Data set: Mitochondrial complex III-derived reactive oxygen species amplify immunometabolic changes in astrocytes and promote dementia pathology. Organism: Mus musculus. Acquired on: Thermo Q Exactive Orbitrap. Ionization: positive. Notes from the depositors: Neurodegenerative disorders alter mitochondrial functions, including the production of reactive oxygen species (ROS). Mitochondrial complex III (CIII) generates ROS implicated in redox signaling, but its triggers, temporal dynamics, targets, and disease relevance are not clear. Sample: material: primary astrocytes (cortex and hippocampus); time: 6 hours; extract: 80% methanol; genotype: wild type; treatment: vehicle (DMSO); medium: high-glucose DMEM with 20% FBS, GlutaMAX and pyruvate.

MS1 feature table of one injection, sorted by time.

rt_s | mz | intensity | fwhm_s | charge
108 | 822.597 | 1.2e5 | 12 | -
108 | 820.582 | 1.1e5 | 13 | -
108 | 81.392 | 1.1e5 | 12 | -
108 | 692.521 | 1.0e5 | 13 | -
108 | 818.602 | 1.0e5 | 12 | 1
108 | 924.268 | 9.7e4 | 13 | 1
108 | 702.506 | 9.4e4 | 11 | 1
108 | 226.180 | 9.2e4 | 13 | -
108 | 394.352 | 9.0e4 | 10 | -
108 | 778.571 | 8.5e4 | 16 | 1
108 | 738.505 | 8.3e4 | 8 | -
108 | 679.508 | 7.6e4 | 8 | -
108 | 86.727 | 7.6e4 | 7 | -
108 | 482.404 | 7.3e4 | 11 | -
108 | 87.398 | 7.3e4 | 7 | -
108 | 150.026 | 7.2e4 | 12 | -
108 | 726.504 | 7.1e4 | 12 | 1
108 | 354.336 | 6.6e4 | 7 | -
108 | 625.517 | 6.5e4 | 11 | -
108 | 824.611 | 6.2e4 | 7 | -
108 | 84.283 | 6.1e4 | 12 | -
108 | 87.061 | 6.1e4 | 10 | -
108 | 535.409 | 6.0e4 | 9 | -
108 | 84.618 | 5.9e4 | 11 | -
108 | 816.584 | 4.8e4 | 12 | -
108 | 81.504 | 4.6e4 | 11 | -
108 | 86.838 | 4.4e4 | 5 | -
108 | 819.571 | 4.1e4 | 8 | -
109 | 718.536 | 4.1e5 | 12 | 1
109 | 728.521 | 3.7e5 | 12 | 1
109 | 796.581 | 3.2e5 | 11 | 1
109 | 744.551 | 2.7e5 | 12 | 1
109 | 904.588 | 2.1e5 | 11 | 1
109 | 752.555 | 1.9e5 | 11 | 1
109 | 742.536 | 1.8e5 | 13 | 1
109 | 812.544 | 1.7e5 | 13 | 1
109 | 902.573 | 1.6e5 | 15 | 1
109 | 838.558 | 1.5e5 | 15 | 1
109 | 774.597 | 1.4e5 | 13 | 1
109 | 744.588 | 1.3e5 | 12 | 1
